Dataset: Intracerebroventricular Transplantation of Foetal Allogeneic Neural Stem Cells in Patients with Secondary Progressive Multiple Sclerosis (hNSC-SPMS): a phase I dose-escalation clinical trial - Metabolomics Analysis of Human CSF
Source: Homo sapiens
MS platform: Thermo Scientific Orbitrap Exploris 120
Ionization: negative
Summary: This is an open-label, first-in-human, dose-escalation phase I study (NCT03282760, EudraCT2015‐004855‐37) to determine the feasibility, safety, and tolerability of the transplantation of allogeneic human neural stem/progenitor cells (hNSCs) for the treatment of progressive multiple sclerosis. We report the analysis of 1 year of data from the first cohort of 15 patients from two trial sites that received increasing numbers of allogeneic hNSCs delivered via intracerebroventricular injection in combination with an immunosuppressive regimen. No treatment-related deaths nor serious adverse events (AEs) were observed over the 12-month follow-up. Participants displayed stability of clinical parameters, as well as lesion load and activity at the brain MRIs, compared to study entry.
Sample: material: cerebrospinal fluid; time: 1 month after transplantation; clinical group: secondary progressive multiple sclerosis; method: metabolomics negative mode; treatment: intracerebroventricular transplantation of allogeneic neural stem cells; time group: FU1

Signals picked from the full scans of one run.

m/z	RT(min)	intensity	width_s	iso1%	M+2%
156.912	2.69	8.6e4	2	-	-
670.121	2.69	8.6e4	2	-	-
731.067	2.69	5.5e5	2	61	52
315.093	2.69	4.1e5	2	-	-
391.125	2.69	1.9e5	1	-	-
785.054	2.69	1.9e5	1	-	-
281.249	2.69	1.5e5	6	-	-
831.595	2.69	1.4e5	8	-	-
261.985	2.69	1.3e5	5	-	-
149.061	2.69	1.3e5	4	-	-
267.055	2.69	1.3e5	2	-	-
159.066	2.69	1.1e5	2	-	-
126.936	2.69	8.6e4	8	-	-
451.291	2.69	8.0e4	6	-	-
898.182	2.69	8.4e5	5	-	-
897.184	2.69	6.7e5	6	-	-
431.087	2.70	4.1e5	1	-	-
463.059	2.70	3.4e5	1	-	-
300.026	2.70	8.0e5	2	-	-
372.065	2.70	7.5e5	2	-	-
373.063	2.70	6.1e5	2	-	-
301.023	2.70	5.5e5	2	-	-
389.077	2.70	4.2e5	2	-	-
431.033	2.70	2.4e5	5	-	-
501.087	2.70	2.0e5	1	-	-
167.020	2.70	1.8e5	2	-	-
649.107	2.70	8.6e4	2	-	-
857.093	2.71	7.5e5	3	72	82
731.121	2.71	1.3e6	1	68	40
789.035	2.71	8.7e5	1	73	53
523.062	2.71	2.5e5	1	-	-
595.102	2.71	1.7e5	2	-	-
649.089	2.71	1.5e5	1	-	-
581.049	2.71	1.4e5	4	48	-
135.042	2.71	1.2e5	5	-	-
118.016	2.71	1.1e5	11	-	-
467.123	2.71	9.8e4	1	-	-
821.116	2.72	8.0e5	3	79	59
875.161	2.72	3.0e5	5	-	-
125.900	2.72	2.0e5	4	-	-
610.154	2.72	1.7e5	4	-	-
579.124	2.72	1.3e5	5	-	-
956.121	2.72	1.1e5	2	-	-
677.095	2.72	1.1e5	1	-	-
648.111	2.72	7.6e4	2	-	-
749.133	2.72	1.8e5	5	-	-
74.991	2.72	9.9e4	2	-	-
171.139	2.72	8.4e4	3	-	-
127.897	2.72	7.2e4	3	-	-
225.008	2.73	1.5e5	5	-	-
672.150	2.73	1.4e5	3	57	-
730.178	2.73	1.1e5	3	-	-
378.294	2.73	1.1e5	2	-	-
818.178	2.73	1.0e5	4	-	-
433.103	2.73	9.4e4	3	-	-
266.151	2.73	7.7e4	4	-	-
116.951	2.73	7.0e4	4	-	-
896.184	2.73	9.5e5	5	-	-
361.260	2.73	5.0e5	1	19	-
837.186	2.73	3.3e5	5	31	-
351.231	2.73	2.4e5	1	-	-
179.056	2.73	1.1e5	4	-	-
853.134	2.73	9.9e4	3	-	-
375.276	2.73	1.2e6	1	24	-
951.125	2.73	5.9e5	6	87	78
65.015	2.73	3.5e5	5	-	-
899.183	2.73	3.5e5	5	54	25
557.497	2.73	3.5e5	1	-	-
463.328	2.73	1.9e5	1	-	-
449.312	2.73	1.6e5	1	-	-
876.160	2.73	1.2e5	6	-	-
352.234	2.73	1.0e5	1	-	-
353.228	2.73	8.6e4	1	-	-
749.532	2.73	7.5e4	3	-	-
656.160	2.73	6.9e4	1	-	-
303.233	2.74	3.1e5	1	-	-
787.052	2.74	1.5e5	2	-	-
417.322	2.74	1.2e5	4	-	-
403.306	2.74	8.7e4	2	-	-
645.130	2.74	5.9e5	5	-	-
836.188	2.74	5.5e5	5	-	-
785.053	2.74	1.8e5	1	-	-
241.039	2.74	1.6e5	4	-	-
398.327	2.74	1.6e5	1	-	-
412.343	2.74	1.6e5	1	-	-
659.027	2.74	9.8e4	1	-	-
84.951	2.74	9.6e4	3	-	-
144.923	2.74	7.2e4	2	-	-
279.164	2.74	7.1e4	4	-	-
685.115	2.75	2.4e5	2	-	-
74.991	2.75	1.5e5	2	-	-
157.123	2.75	7.9e4	2	-	-
875.494	2.75	7.4e4	3	-	-
373.063	2.75	9.9e5	2	24	10
300.026	2.75	7.2e5	2	-	-
725.087	2.75	2.2e5	1	-	-
115.004	2.75	9.7e4	3	-	-
298.046	2.76	6.6e5	4	11	-
301.023	2.76	6.2e5	1	-	-
609.154	2.76	4.1e5	5	-	-
647.128	2.76	3.9e5	4	55	39
387.097	2.76	3.8e5	4	-	-
225.062	2.76	3.3e5	4	-	-
646.131	2.76	3.0e5	4	-	-
136.863	2.76	2.7e5	6	-	-
788.545	2.76	2.7e5	4	50	-
92.022	2.76	2.3e5	2	-	-
243.053	2.76	2.2e5	3	-	-
159.942	2.76	2.1e5	5	-	-
150.009	2.76	2.0e5	2	-	-
817.157	2.76	1.9e5	5	78	74
599.060	2.76	1.8e5	2	-	-
660.077	2.76	1.8e5	2	-	-
643.087	2.76	1.7e5	2	-	-
613.075	2.76	1.7e5	2	-	-
505.051	2.76	1.6e5	2	-	-
611.152	2.76	1.3e5	2	-	-
93.001	2.76	1.3e5	4	-	-
614.076	2.76	1.2e5	2	-	-
291.200	2.76	1.2e5	3	-	-
151.006	2.76	1.1e5	4	-	-
850.490	2.76	1.1e5	5	-	-
298.156	2.76	9.6e4	5	-	-
747.566	2.76	8.4e4	2	-	-
674.147	2.76	7.4e4	3	-	-
166.040	2.76	1.5e6	2	4	-
894.206	2.76	1.4e6	3	82	49
891.231	2.76	3.9e5	2	67	42
221.121	2.76	3.6e5	11	-	-
425.112	2.76	2.2e5	1	-	-
298.051	2.76	2.0e5	3	-	-
929.132	2.76	1.4e5	2	58	62
729.086	2.76	1.2e5	5	-	-
207.106	2.76	9.8e4	2	-	-
275.054	2.76	8.1e4	2	-	-
727.108	2.76	7.1e4	2	-	-
584.079	2.77	1.3e6	1	44	36
561.053	2.77	6.9e5	1	-	-
639.019	2.77	2.9e5	1	64	-
315.058	2.77	2.9e5	2	-	-
287.994	2.77	6.5e4	2	-	-
595.102	2.77	7.6e5	2	41	37
493.069	2.77	5.6e5	1	34	-
107.923	2.77	1.7e5	3	-	-
317.072	2.77	1.7e5	3	-	-
316.079	2.77	1.5e5	4	-	-
93.021	2.77	1.5e5	4	-	-
112.955	2.77	1.2e5	11	-	-
579.358	2.77	8.6e4	5	-	-
577.084	2.78	1.4e6	1	32	-
523.062	2.78	1.2e6	1	-	-
655.050	2.78	1.2e6	1	52	36
302.985	2.78	8.0e5	1	-	-
583.120	2.78	7.3e5	1	-	-
451.057	2.78	5.1e5	1	-	-
248.080	2.78	4.2e5	14	-	-
565.109	2.78	2.0e5	1	-	-
445.084	2.78	1.2e6	2	-	-
886.553	2.79	3.1e5	3	-	-
575.109	2.79	1.3e6	1	43	23
543.119	2.79	6.1e5	2	-	-
549.132	2.79	5.2e5	2	-	-
103.004	2.79	3.1e5	4	-	-
906.230	2.79	3.0e5	1	-	-
214.859	2.79	3.0e5	16	-	-
881.083	2.79	1.9e5	4	-	-
525.132	2.80	1.3e6	2	32	-
683.173	2.80	1.2e6	1	66	-
550.127	2.80	7.7e5	2	-	-
528.105	2.80	6.5e5	1	41	-
565.164	2.80	5.4e5	1	-	-
417.071	2.80	4.8e5	2	-	-
449.098	2.80	3.2e5	2	-	-
715.340	2.80	1.4e6	2	66	-
446.085	2.80	2.4e5	3	-	-
450.044	2.80	2.3e5	2	-	-
217.854	2.81	6.3e5	24	-	-
449.044	2.81	3.7e5	3	-	-
136.863	2.81	3.3e5	3	-	-
734.096	2.81	1.3e6	1	53	-
80.917	2.82	5.8e5	52	-	-
885.550	2.82	5.4e5	4	-	-
135.895	2.82	4.2e5	2	-	-
165.019	2.82	3.1e5	4	-	-
120.032	2.82	3.1e5	2	-	-
132.900	2.82	2.2e5	3	-	-
300.026	2.82	2.1e5	1	-	-
599.060	2.82	1.7e5	2	-	-
533.406	2.82	1.3e6	2	-	-
894.206	2.82	1.2e6	2	66	-
748.528	2.82	9.3e5	1	45	-
716.524	2.82	8.0e5	2	64	-
467.287	2.82	7.9e5	2	39	-
880.215	2.82	6.4e5	2	72	-
742.540	2.82	6.4e5	1	50	-
740.523	2.82	5.7e5	1	-	-
453.271	2.82	5.4e5	2	-	-
792.555	2.82	5.0e5	1	44	-
239.077	2.82	4.2e5	1	-	-
443.242	2.82	4.1e5	2	-	-
776.560	2.82	4.0e5	1	-	-
473.385	2.82	3.6e5	1	-	-
897.206	2.82	3.5e5	2	-	-
587.339	2.82	3.3e5	1	-	-
830.592	2.82	2.8e5	1	-	-
593.373	2.82	2.4e5	1	-	-
714.508	2.82	2.2e5	1	-	-
520.394	2.82	2.1e5	2	-	-
803.563	2.82	2.0e5	1	-	-
700.528	2.82	1.7e5	1	-	-
340.203	2.82	1.4e5	2	-	-
293.179	2.82	1.1e5	2	-	-
372.276	2.82	1.2e6	2	21	-
255.233	2.82	9.0e5	2	20	-
283.264	2.82	4.0e5	2	-	-
427.200	2.82	3.6e5	1	-	-
722.513	2.82	2.0e5	1	-	-
613.541	2.82	2.0e5	1	-	-
407.266	2.82	1.8e5	2	-	-
163.040	2.82	1.6e5	1	-	-
846.620	2.82	1.3e5	2	-	-
891.231	2.82	1.3e5	2	-	-
897.152	2.82	1.2e5	2	-	-
89.024	2.83	6.9e5	14	-	-
924.401	2.83	2.8e5	1	75	-
161.046	2.83	2.0e5	3	-	-
923.400	2.83	1.9e5	1	-	-
103.040	2.83	1.5e5	2	-	-
180.034	2.83	1.5e5	3	-	-
65.015	2.83	3.0e5	3	-	-
312.099	2.83	1.9e5	3	-	-
441.263	2.83	1.5e5	2	-	-
161.914	2.83	1.5e5	2	-	-
659.027	2.84	5.4e5	2	-	-
595.102	2.84	2.8e5	3	-	-
636.128	2.84	2.6e5	1	-	-
524.080	2.84	2.2e5	2	-	-
423.074	2.84	1.6e5	2	-	-
536.381	2.84	1.4e5	2	-	-
785.054	2.84	7.2e5	1	54	80
279.233	2.84	4.8e5	1	-	-
660.028	2.84	4.2e5	2	63	-
377.290	2.84	2.2e5	2	-	-
221.121	2.84	2.1e5	3	-	-
166.994	2.84	1.8e5	3	-	-
92.021	2.85	3.7e5	1	-	-
613.076	2.85	2.6e5	1	62	-
663.105	2.85	1.8e5	2	-	-
417.341	2.85	1.8e5	1	-	-
155.002	2.85	2.6e5	2	-	-
101.024	2.85	2.4e5	2	-	-
596.103	2.85	1.5e5	3	-	-
112.988	2.85	1.4e5	1	-	-
225.062	2.86	6.8e5	2	-	-
625.166	2.86	5.3e5	2	-	-
777.360	2.86	5.0e5	1	65	-
114.949	2.86	4.4e5	1	-	-
227.022	2.86	4.3e5	2	-	-
127.001	2.86	3.1e5	4	-	-
537.078	2.86	3.0e5	2	-	-
74.991	2.86	1.2e6	2	-	-
241.039	2.86	1.2e6	1	-	-
317.072	2.86	1.2e6	2	-	-
315.058	2.86	1.1e6	2	-	-
359.084	2.86	1.0e6	2	-	-
99.926	2.86	6.8e5	8	-	-
123.902	2.86	5.9e5	6	-	-
74.990	2.86	4.5e5	2	-	-
150.009	2.86	4.2e5	1	-	-
136.863	2.86	3.1e5	4	-	-
584.078	2.86	2.9e5	2	-	-
571.513	2.86	2.5e5	1	-	-
88.004	2.86	1.9e5	13	-	-
373.045	2.87	1.1e6	2	18	-
445.085	2.87	5.5e5	2	-	-
93.001	2.87	4.9e5	1	-	-
135.971	2.87	1.7e5	10	-	-
857.093	2.87	5.9e5	3	70	90
141.017	2.87	5.4e5	4	-	-
301.023	2.87	4.6e5	3	-	-
561.054	2.87	4.4e5	1	-	-
100.934	2.87	4.2e5	7	-	-
159.942	2.87	4.1e5	3	-	-
160.937	2.87	3.3e5	10	-	-
788.544	2.87	2.8e5	4	-	-
871.161	2.87	2.7e5	3	-	-
117.019	2.87	2.4e5	2	-	-
792.576	2.87	2.1e5	5	-	-
551.148	2.87	1.2e6	2	-	-
504.122	2.87	9.5e5	2	-	-
931.131	2.87	7.0e5	3	-	-
134.866	2.87	6.8e5	1	-	-
449.043	2.87	6.1e5	1	-	-
723.108	2.87	3.8e5	2	-	-
933.130	2.87	3.1e5	3	-	-
671.154	2.88	8.5e5	1	-	-
611.133	2.88	7.1e5	1	-	-
725.105	2.88	2.1e5	3	-	-
597.081	2.88	3.6e5	3	-	-
125.900	2.88	2.2e5	1	-	-
640.128	2.88	2.1e5	1	-	-
136.892	2.89	1.3e6	1	-	-
929.133	2.89	7.7e5	3	89	-
932.131	2.89	3.9e5	3	-	-
275.054	2.89	3.3e5	2	-	-
821.116	2.89	2.9e5	3	-	-
107.923	2.89	2.0e5	1	-	-
298.156	2.89	1.5e5	2	-	-
519.391	2.89	1.3e6	4	30	-
325.184	2.89	1.2e6	14	24	-
239.077	2.89	9.3e5	3	-	-
803.106	2.89	7.8e5	3	64	53
731.066	2.89	7.3e5	2	53	34
339.200	2.89	6.5e5	10	-	-
300.026	2.89	6.1e5	2	-	-
265.148	2.89	5.7e5	7	-	-
720.149	2.89	5.5e5	1	-	-
721.146	2.89	5.5e5	2	-	-
443.242	2.89	4.7e5	1	-	-
613.076	2.89	3.6e5	4	47	-
877.215	2.89	3.1e5	1	-	-
587.339	2.89	2.7e5	3	-	-
441.263	2.89	2.4e5	2	-	-
254.221	2.89	1.4e5	3	-	-
179.035	2.89	1.3e5	3	-	-
253.217	2.90	4.4e5	2	-	-
774.545	2.90	2.7e5	2	-	-
236.096	2.90	2.6e5	9	-	-
698.513	2.90	1.7e5	2	-	-
451.291	2.90	1.4e5	3	-	-
129.056	2.90	1.4e5	4	-	-
579.358	2.90	1.2e5	5	-	-
792.555	2.90	1.5e6	2	37	-
467.286	2.90	1.4e6	2	23	-
748.529	2.90	1.3e6	2	50	-
742.539	2.90	8.0e5	2	39	-
473.385	2.90	7.6e5	2	32	-
283.264	2.90	7.5e5	3	-	-
533.352	2.90	6.6e5	2	45	-
407.266	2.90	6.3e5	2	-	-
740.523	2.90	5.7e5	2	56	-
613.541	2.90	4.6e5	2	35	-
449.258	2.90	3.9e5	2	-	-
585.510	2.90	3.7e5	2	51	-
776.560	2.90	3.5e5	2	-	-
593.373	2.90	3.3e5	2	-	-
845.617	2.90	2.8e5	2	-	-
611.384	2.90	2.6e5	2	-	-
778.577	2.90	2.4e5	2	-	-
724.529	2.90	2.3e5	2	-	-
714.508	2.90	2.3e5	2	54	-
752.560	2.90	1.9e5	2	57	-
551.362	2.90	1.7e5	2	-	-
428.204	2.90	1.7e5	1	-	-
557.479	2.90	1.6e5	2	-	-
134.047	2.90	1.6e5	3	-	-
103.040	2.90	1.6e5	8	-	-
718.529	2.90	1.4e5	2	-	-
612.332	2.90	1.3e5	2	-	-
724.458	2.90	1.0e5	1	-	-
716.524	2.91	1.2e6	2	-	-
701.521	2.91	6.6e5	1	44	-
627.520	2.91	5.9e5	1	-	-
700.528	2.91	3.1e5	2	-	-
726.545	2.91	2.9e5	2	43	-
803.662	2.91	2.9e5	2	61	-
701.503	2.91	2.0e5	1	-	-
701.594	2.91	1.9e5	2	-	-
93.021	2.91	1.8e5	1	-	-
281.249	2.91	1.6e5	4	-	-
611.329	2.91	1.5e5	2	-	-
722.513	2.91	2.9e5	2	-	-
149.061	2.91	1.6e5	2	-	-
615.074	2.91	1.1e5	2	-	-
157.087	2.91	9.0e4	2	-	-
427.200	2.91	5.2e5	2	-	-
285.083	2.91	2.0e5	4	-	-
794.564	2.91	1.9e5	2	-	-
846.620	2.91	1.9e5	3	-	-
465.307	2.91	1.7e5	3	-	-
597.368	2.91	1.7e5	2	-	-
279.233	2.92	9.5e5	1	19	-
609.510	2.92	2.6e5	1	-	-
785.670	2.92	1.4e5	2	-	-
160.038	2.92	1.0e5	9	-	-
291.200	2.92	9.5e4	3	-	-
115.040	2.92	9.5e4	8	-	-
432.032	2.92	9.1e4	2	-	-
132.868	2.92	8.8e5	4	-	-
371.066	2.92	7.4e5	2	32	-
748.147	2.92	7.2e5	1	52	44
931.131	2.92	5.6e5	2	65	-
445.239	2.92	2.2e5	1	-	-
165.019	2.92	2.0e5	4	-	-
284.268	2.92	1.7e5	3	-	-
803.087	2.92	1.6e5	1	-	-
115.004	2.92	1.3e5	8	-	-
309.174	2.92	1.3e5	7	-	-
677.550	2.92	9.6e4	2	-	-
805.579	2.92	8.9e4	6	-	-
